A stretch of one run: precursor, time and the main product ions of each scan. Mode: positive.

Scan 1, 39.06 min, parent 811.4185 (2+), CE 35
Mass = 666.037 679.783 680.514 722.363 723.151 736.559 737.486 787.844 788.616 793.120 794.013 994.430 1065.458 1066.532 1164.513 1165.568 1221.658 1222.595
int = 116 280 257 65 70 999 187 123 130 93 53 46 72 42 175 108 87 51

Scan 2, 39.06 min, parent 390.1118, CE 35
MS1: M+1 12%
Mass = 164.133 165.169 265.290 307.987 320.154 321.842 334.022 335.142 343.309 344.323 346.293 348.710 363.941 371.452 372.311 374.877 376.058 386.830
int = 104 186 82 999 139 90 149 130 384 267 114 166 128 359 489 214 90 152

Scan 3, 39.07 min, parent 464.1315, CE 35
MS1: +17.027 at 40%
Mass = 192.001 193.058 194.043 195.046 196.060 207.047 208.217 209.018 210.079 211.149 298.099 372.145 418.111 422.888 441.011 445.716 449.320 455.559
int = 95 360 346 999 133 85 266 601 129 196 69 101 114 280 141 366 107 74

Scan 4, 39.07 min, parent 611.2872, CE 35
Mass = 195.170 196.169 236.195 365.207 366.279 368.242 369.331 397.214 398.262 399.238 436.160 437.127 448.195 449.210 450.276 578.245 579.310 592.328
int = 126 56 78 64 100 74 111 396 934 215 71 124 444 999 235 271 104 56

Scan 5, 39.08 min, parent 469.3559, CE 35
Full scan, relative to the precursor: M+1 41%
Mass = 215.973 355.088 356.886 368.455 374.872 423.150 424.087 425.080 426.052 427.485 428.156 451.122 452.924 454.064 455.023
int = 40 201 53 42 70 101 66 750 317 47 262 283 999 439 94

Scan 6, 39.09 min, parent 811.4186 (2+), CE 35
Mass = 666.146 680.059 681.020 722.384 723.064 727.964 736.594 737.459 787.898 788.602 793.423 801.686 1065.456 1164.567 1165.572 1166.675 1221.574
int = 112 445 83 61 80 47 999 196 92 129 67 68 69 144 79 43 61

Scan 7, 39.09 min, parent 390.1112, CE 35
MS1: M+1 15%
Mass = 164.150 245.187 251.224 297.288 308.029 321.855 325.160 335.030 343.786 356.249 363.142 366.880 367.713 371.192 372.342 374.379 375.022 385.469
int = 132 111 117 213 999 98 105 136 276 103 146 180 122 366 872 219 218 179

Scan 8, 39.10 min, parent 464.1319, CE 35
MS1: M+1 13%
Mass = 193.067 194.199 195.041 196.195 207.057 208.090 209.080 209.982 211.110 298.002 372.204 415.462 423.045 428.132 445.914 446.660 449.035 455.782
int = 265 368 999 114 105 214 853 135 288 134 116 127 181 192 882 131 125 110

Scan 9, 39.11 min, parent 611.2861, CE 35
Mass = 195.098 196.070 236.143 365.314 366.306 368.163 369.220 397.336 398.310 399.312 436.245 437.172 448.255 449.251 450.222 578.246 579.368 593.282
int = 122 66 51 60 127 58 109 436 938 132 67 130 386 999 168 340 72 41

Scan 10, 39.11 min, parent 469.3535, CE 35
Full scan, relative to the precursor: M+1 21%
Mass = 216.062 353.075 355.039 371.248 374.944 409.808 423.343 424.928 426.020 428.366 445.999 451.277 452.911 453.949 454.986 460.161
int = 60 55 138 41 74 41 92 999 330 112 46 223 833 514 62 78

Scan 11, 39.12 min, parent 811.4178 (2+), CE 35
Mass = 666.087 680.119 681.017 722.603 727.835 736.587 737.480 788.120 788.902 793.208 801.694 1065.479 1164.515 1165.534 1221.546
int = 130 491 100 131 54 999 192 176 45 82 66 84 159 109 68

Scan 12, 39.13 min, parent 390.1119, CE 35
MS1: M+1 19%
Mass = 164.145 165.109 242.285 308.094 332.995 333.911 334.752 343.371 344.187 346.124 349.130 354.248 366.806 371.374 372.240 374.884 376.210 381.077
int = 374 245 221 999 187 154 172 232 593 243 323 200 236 299 533 449 332 296

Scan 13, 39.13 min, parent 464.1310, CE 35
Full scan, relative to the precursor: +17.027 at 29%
Mass = 193.071 194.189 195.116 196.199 207.135 208.078 209.067 210.050 210.974 261.143 371.773 417.862 422.834 426.716 440.409 445.540 446.296 448.246
int = 320 401 999 191 136 166 643 177 131 128 132 104 454 147 245 381 331 92

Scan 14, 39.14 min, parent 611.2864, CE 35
Mass = 195.097 196.087 236.128 365.302 366.288 368.243 369.192 397.224 398.272 399.248 436.183 437.111 448.206 449.222 450.247 578.258 579.247 593.277
int = 144 53 65 49 118 61 109 465 999 176 48 135 402 919 265 322 78 51

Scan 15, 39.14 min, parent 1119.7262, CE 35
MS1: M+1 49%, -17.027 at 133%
Mass = 446.973 458.246 649.264 665.753 867.938 886.753 1006.169 1028.447 1045.479 1075.888 1091.787 1100.783
int = 889 289 635 494 371 780 552 848 460 999 245 547

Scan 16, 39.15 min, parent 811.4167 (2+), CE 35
Mass = 666.096 680.096 681.021 722.690 736.600 737.541 788.093 793.164 801.786 1065.502 1164.605 1165.559 1221.515 1222.621
int = 121 429 83 113 999 157 162 55 56 70 157 91 52 43

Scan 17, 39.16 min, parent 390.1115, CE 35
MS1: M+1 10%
Mass = 119.133 165.214 262.166 308.053 322.258 333.117 335.069 343.229 344.267 347.224 348.846 353.267 362.717 371.284 372.394 374.912 375.930 380.386
int = 97 250 95 848 122 193 134 104 205 109 254 174 102 451 999 212 104 103

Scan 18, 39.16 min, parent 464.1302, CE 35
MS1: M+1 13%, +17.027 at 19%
Mass = 192.853 194.011 195.146 196.129 208.142 209.016 210.099 212.996 282.149 371.084 415.137 422.824 428.733 436.053 445.102 445.960 449.117 457.246
int = 222 321 999 103 222 883 191 131 114 140 157 356 108 128 97 740 126 94

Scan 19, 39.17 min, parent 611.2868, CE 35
Mass = 195.130 196.152 236.170 365.230 366.314 368.223 369.136 397.250 398.225 399.245 436.241 437.191 448.232 449.234 450.308 578.260 579.374 593.336
int = 143 60 68 50 111 55 112 423 999 179 84 119 417 997 192 319 93 51

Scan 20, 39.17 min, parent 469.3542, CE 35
Mass = 288.080 353.036 354.033 355.058 357.199 374.853 382.270 423.050 424.824 425.896 427.959 445.661 449.404 451.240 452.973 453.983 454.862 459.828
int = 44 68 42 176 84 41 64 69 686 428 319 50 40 230 999 607 89 86

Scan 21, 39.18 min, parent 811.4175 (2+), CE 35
Mass = 666.049 680.089 681.053 722.633 727.854 736.590 737.521 788.074 789.087 793.546 801.726 994.427 1065.485 1164.529 1165.580 1221.589 1222.660
int = 144 489 96 121 53 999 199 193 64 75 51 41 85 158 128 68 60

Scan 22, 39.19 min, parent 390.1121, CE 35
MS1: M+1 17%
Mass = 164.122 165.118 308.023 321.847 330.266 332.714 343.028 344.111 345.308 346.157 354.244 357.330 358.380 362.075 362.853 371.418 372.369 375.013
int = 180 91 999 136 123 130 100 200 251 101 187 101 196 200 102 241 689 358

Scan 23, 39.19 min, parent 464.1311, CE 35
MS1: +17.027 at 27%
Mass = 193.068 194.066 195.028 208.151 209.000 211.082 227.218 366.095 371.803 390.040 407.269 420.015 421.068 422.856 445.266 446.138 446.835 454.832
int = 238 204 999 284 749 116 83 107 76 140 88 132 129 233 165 575 86 181

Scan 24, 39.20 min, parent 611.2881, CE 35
Mass = 195.079 196.100 236.119 365.243 366.252 368.241 369.148 397.242 398.258 399.227 436.276 437.207 448.217 449.218 450.204 578.307 579.392 592.331
int = 149 57 61 57 113 52 100 411 999 178 74 129 431 943 251 333 77 42

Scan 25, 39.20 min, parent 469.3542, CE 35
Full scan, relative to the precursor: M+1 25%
Mass = 353.139 354.098 355.003 424.979 425.939 427.956 433.046 436.928 438.130 440.949 441.939 448.280 449.280 451.239 452.954 453.956 455.114 460.504
int = 112 56 226 999 537 271 89 77 80 91 52 46 65 349 768 711 77 43

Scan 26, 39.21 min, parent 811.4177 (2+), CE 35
Mass = 666.056 680.046 681.015 722.623 727.962 736.287 737.028 737.964 788.078 788.889 793.474 801.688 1065.417 1164.503 1165.473 1166.464 1221.624 1222.625
int = 225 866 155 221 120 999 978 66 278 106 104 91 99 273 172 61 92 82

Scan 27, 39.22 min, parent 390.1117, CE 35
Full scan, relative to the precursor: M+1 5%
Mass = 165.002 276.170 290.811 298.283 308.003 325.153 330.353 332.391 344.266 345.913 346.939 349.041 354.356 361.982 363.405 371.333 372.449 375.158
int = 133 204 145 105 999 94 118 135 129 216 122 168 95 167 94 260 925 345

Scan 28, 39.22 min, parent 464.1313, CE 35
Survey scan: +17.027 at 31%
Mass = 193.183 194.147 195.000 196.104 207.031 208.027 209.073 211.183 212.796 227.236 267.981 417.867 423.019 440.983 445.674 447.163 448.965 456.234
int = 239 386 910 244 244 400 999 117 89 160 184 152 357 176 985 151 191 122

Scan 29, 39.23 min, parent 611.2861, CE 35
Mass = 195.131 196.134 236.182 365.310 366.250 368.195 369.246 397.309 398.299 399.260 436.199 437.193 448.283 449.252 450.277 578.234 579.348 592.456
int = 145 58 65 60 122 44 83 496 982 199 83 137 442 999 201 304 86 40

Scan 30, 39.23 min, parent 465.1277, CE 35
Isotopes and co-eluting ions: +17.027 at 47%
Mass = 194.154 195.252 196.194 209.007 209.946 211.044 223.105 378.075 418.907 421.091 423.852 429.329 446.507 447.180 448.422 449.136 449.977 455.437
int = 260 206 299 332 105 117 91 123 119 122 999 282 439 972 177 124 136 89

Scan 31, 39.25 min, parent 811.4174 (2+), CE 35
Mass = 665.757 666.489 680.089 681.098 722.370 723.034 736.611 737.532 788.033 793.242 794.042 801.786 1065.481 1164.606 1165.568 1166.524 1221.597 1222.618
int = 46 89 474 112 76 78 999 226 179 75 57 74 67 184 88 42 75 46

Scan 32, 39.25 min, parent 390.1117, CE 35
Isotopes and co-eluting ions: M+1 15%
Mass = 137.164 217.232 250.035 263.222 278.011 298.109 305.884 307.951 322.135 333.955 334.996 343.115 344.118 346.079 352.672 357.335 372.322 375.854
int = 100 91 126 91 99 574 101 999 250 122 97 212 304 115 86 92 788 214

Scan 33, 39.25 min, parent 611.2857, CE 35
Mass = 195.055 236.094 237.253 365.229 366.244 368.276 369.168 397.266 398.215 399.223 436.212 437.160 448.213 449.201 450.296 578.239 579.287 593.284
int = 133 53 46 55 110 69 77 453 945 220 69 153 389 999 191 367 86 48

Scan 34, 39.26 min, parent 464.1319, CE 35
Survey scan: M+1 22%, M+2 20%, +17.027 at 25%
Mass = 193.032 194.067 195.121 196.134 207.245 208.078 209.028 210.983 372.101 407.870 418.515 422.925 431.830 436.946 445.506 446.355 448.091 448.985
int = 271 347 999 115 125 244 634 213 158 133 159 451 133 120 378 317 121 224

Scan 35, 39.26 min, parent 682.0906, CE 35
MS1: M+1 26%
Mass = 427.068 441.950 516.024 663.956
int = 396 999 220 231

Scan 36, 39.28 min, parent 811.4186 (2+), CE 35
Mass = 666.133 680.103 680.948 722.357 723.114 736.590 737.400 738.044 788.152 789.037 793.133 794.014 801.700 994.431 1065.554 1164.508 1165.484 1221.658
int = 133 442 97 45 71 999 168 43 146 50 90 48 51 41 74 150 89 58

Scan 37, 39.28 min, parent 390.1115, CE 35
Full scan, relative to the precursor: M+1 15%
Mass = 165.127 298.179 308.077 322.123 333.320 335.705 344.289 346.171 347.934 348.726 352.410 354.193 368.394 371.149 372.336 375.025 375.852 384.017
int = 393 378 999 238 241 273 260 309 186 151 237 179 245 716 848 250 215 225

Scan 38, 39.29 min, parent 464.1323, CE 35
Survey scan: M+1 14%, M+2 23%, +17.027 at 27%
Mass = 192.992 193.999 195.009 196.141 207.124 208.173 209.146 209.834 211.095 226.927 324.913 407.267 409.137 418.024 422.922 445.324 446.360 447.682
int = 214 377 999 81 149 248 615 96 210 301 172 147 114 164 381 359 628 119

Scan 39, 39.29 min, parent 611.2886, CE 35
Mass = 195.106 196.122 236.157 365.249 366.232 368.197 369.163 397.216 398.234 399.263 436.243 437.199 448.190 449.211 450.184 578.209 579.280 593.250
int = 120 52 60 56 101 63 90 449 999 168 64 130 450 974 161 337 79 45

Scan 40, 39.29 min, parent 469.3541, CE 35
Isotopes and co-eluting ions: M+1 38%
Mass = 353.029 355.074 357.047 368.292 376.650 409.047 421.915 423.115 424.939 426.036 428.080 437.139 445.836 451.121 452.172 453.033 454.031 454.977
int = 138 230 56 111 82 60 60 210 976 565 576 92 125 202 136 999 798 120

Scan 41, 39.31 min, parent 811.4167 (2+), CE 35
Mass = 666.079 680.075 681.066 722.356 723.062 736.596 737.533 787.884 788.514 789.187 793.220 793.916 801.610 1065.528 1164.558 1165.556 1221.574 1222.550
int = 136 492 103 52 86 999 138 111 65 50 53 41 59 77 163 113 80 46

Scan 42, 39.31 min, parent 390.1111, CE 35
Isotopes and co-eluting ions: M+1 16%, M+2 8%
Mass = 165.165 210.855 249.184 263.001 308.047 321.935 334.974 344.178 346.076 354.205 358.987 361.747 371.066 372.260 374.305 375.047 376.089 381.241
int = 110 136 110 79 999 271 126 158 245 159 91 115 78 849 110 343 131 128

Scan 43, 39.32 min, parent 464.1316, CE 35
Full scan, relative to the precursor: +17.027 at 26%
Mass = 193.088 194.097 195.071 196.128 207.184 209.060 210.176 211.146 226.169 371.914 418.135 419.448 420.833 421.703 422.993 445.539 446.383 447.216
int = 274 176 999 147 137 727 191 110 92 91 140 93 206 115 173 484 420 119

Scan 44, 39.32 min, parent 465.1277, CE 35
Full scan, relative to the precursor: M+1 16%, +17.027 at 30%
Mass = 195.134 196.200 209.993 224.956 298.951 337.659 419.216 423.472 424.089 429.182 433.435 437.985 446.453 447.142 448.365 449.006 450.086 461.931
int = 265 172 171 89 114 98 89 140 559 131 93 84 674 999 121 135 220 85

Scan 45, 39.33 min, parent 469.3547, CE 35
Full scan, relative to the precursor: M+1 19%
Mass = 312.055 353.035 355.000 374.972 377.973 423.165 424.888 425.877 428.106 433.341 437.175 451.141 452.857 453.920 454.919 457.063 459.888 460.745
int = 80 44 216 55 86 191 772 396 362 61 110 326 999 660 40 51 47 60

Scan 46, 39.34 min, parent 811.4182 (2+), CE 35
Mass = 666.110 679.845 680.564 722.652 727.721 736.308 737.024 788.098 788.831 793.236 801.691 994.480 1065.560 1066.479 1164.543 1165.561 1221.601 1222.587
int = 210 443 467 253 90 914 999 293 96 184 127 77 141 72 303 190 123 73

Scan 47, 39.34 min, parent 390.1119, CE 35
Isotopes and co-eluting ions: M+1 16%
Mass = 137.143 164.034 165.113 232.125 279.340 308.015 322.049 336.175 346.106 347.208 354.066 362.962 364.121 371.260 372.211 375.081 376.027 382.228
int = 173 282 105 92 164 968 166 106 136 173 340 89 125 423 999 226 196 147

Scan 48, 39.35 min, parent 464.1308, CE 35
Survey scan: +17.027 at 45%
Mass = 192.041 193.139 193.979 195.122 207.123 208.017 209.044 210.049 211.081 212.067 226.956 389.001 404.714 407.376 417.727 422.911 445.527 446.452
int = 87 301 408 999 136 284 645 70 141 99 98 60 64 82 81 189 304 244

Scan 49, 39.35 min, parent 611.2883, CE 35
Mass = 195.058 196.156 236.113 365.255 366.341 368.172 369.176 397.290 398.282 399.298 436.256 437.213 448.242 449.244 450.279 578.273 579.305 593.218
int = 126 79 70 43 127 57 97 440 966 186 71 138 371 999 212 291 81 49

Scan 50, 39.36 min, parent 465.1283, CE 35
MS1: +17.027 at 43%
Mass = 150.047 195.008 196.061 209.124 210.070 408.112 415.058 419.448 423.728 433.247 441.500 446.192 447.163 449.310 450.135 453.297 457.733 462.836
int = 211 465 457 393 323 222 217 235 768 339 675 929 999 363 216 264 271 200

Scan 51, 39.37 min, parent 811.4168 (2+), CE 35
Mass = 666.055 679.810 680.515 722.656 736.301 737.010 737.919 788.130 788.996 792.925 793.667 801.663 1065.478 1066.517 1164.527 1165.465 1221.543 1222.565
int = 233 467 558 202 942 999 63 277 91 70 125 95 128 75 286 164 118 79

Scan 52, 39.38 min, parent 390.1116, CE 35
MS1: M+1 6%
Mass = 165.061 207.958 297.976 308.069 322.168 328.311 334.088 334.973 335.805 344.091 352.032 353.424 354.351 371.269 372.347 374.171 375.103 375.964
int = 235 154 163 999 364 114 165 209 96 335 108 227 100 306 474 128 197 172

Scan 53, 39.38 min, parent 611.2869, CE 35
Mass = 195.090 196.118 365.247 366.205 368.282 369.263 397.254 398.264 399.359 436.236 437.204 448.171 449.207 450.314 578.255 579.255 593.290
int = 140 49 53 105 55 103 441 994 190 53 131 424 999 191 298 93 53

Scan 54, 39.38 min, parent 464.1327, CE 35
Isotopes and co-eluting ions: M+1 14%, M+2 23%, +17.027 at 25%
Mass = 193.158 194.148 195.163 196.102 208.177 208.998 209.919 210.958 300.721 372.081 405.122 418.340 421.219 423.061 427.897 434.676 445.351 446.082
int = 481 395 999 136 210 797 90 245 92 97 79 143 125 189 143 153 302 420

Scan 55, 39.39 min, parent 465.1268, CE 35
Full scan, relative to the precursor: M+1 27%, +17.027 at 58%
Mass = 195.186 209.074 209.970 211.105 373.007 408.916 419.273 421.207 422.135 423.447 424.156 428.829 437.386 446.417 447.235 448.996 449.958 454.169
int = 246 320 128 124 146 145 195 155 159 273 176 156 112 769 999 117 207 145

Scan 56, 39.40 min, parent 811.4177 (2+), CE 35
Mass = 665.752 666.533 679.793 680.414 681.016 722.712 736.561 737.613 788.046 788.878 793.533 801.690 1065.486 1066.537 1164.560 1165.607 1221.519 1222.506
int = 66 102 250 244 71 114 999 196 161 45 98 68 61 62 144 98 51 51

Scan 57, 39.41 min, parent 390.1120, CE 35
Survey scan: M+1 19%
Mass = 164.024 165.151 251.060 308.042 321.882 334.129 343.143 344.382 345.725 346.327 349.345 366.917 372.369 373.711 374.683 380.820 382.104 383.106
int = 118 313 59 999 90 66 141 131 78 101 160 140 479 84 255 133 126 78

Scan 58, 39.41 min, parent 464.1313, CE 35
Mass = 192.998 194.011 194.940 196.065 207.255 208.131 209.135 211.129 213.107 227.087 299.857 337.113 418.031 419.182 422.993 428.223 445.456 446.331
int = 274 257 999 127 147 291 760 280 125 112 95 93 103 162 477 167 443 770

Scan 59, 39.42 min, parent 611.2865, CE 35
Mass = 195.104 196.147 236.186 365.242 366.263 368.217 369.219 397.267 398.277 399.244 436.218 437.218 448.210 449.244 450.220 578.227 579.280 593.239
int = 121 67 57 48 113 57 110 438 958 167 64 141 399 999 179 337 75 44

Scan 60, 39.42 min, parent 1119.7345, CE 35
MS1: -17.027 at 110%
Mass = 484.915 509.355 706.181 737.000 751.200 832.118 879.806 896.451 897.435 942.639 973.326 1005.315 1006.977 1045.020 1046.806 1086.979 1091.411 1099.318
int = 91 228 328 333 999 168 289 256 530 206 268 168 312 177 425 427 209 379

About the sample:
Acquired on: LTQ-FT (Thermo Fisher Scientific)
This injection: a blank or control run
Title: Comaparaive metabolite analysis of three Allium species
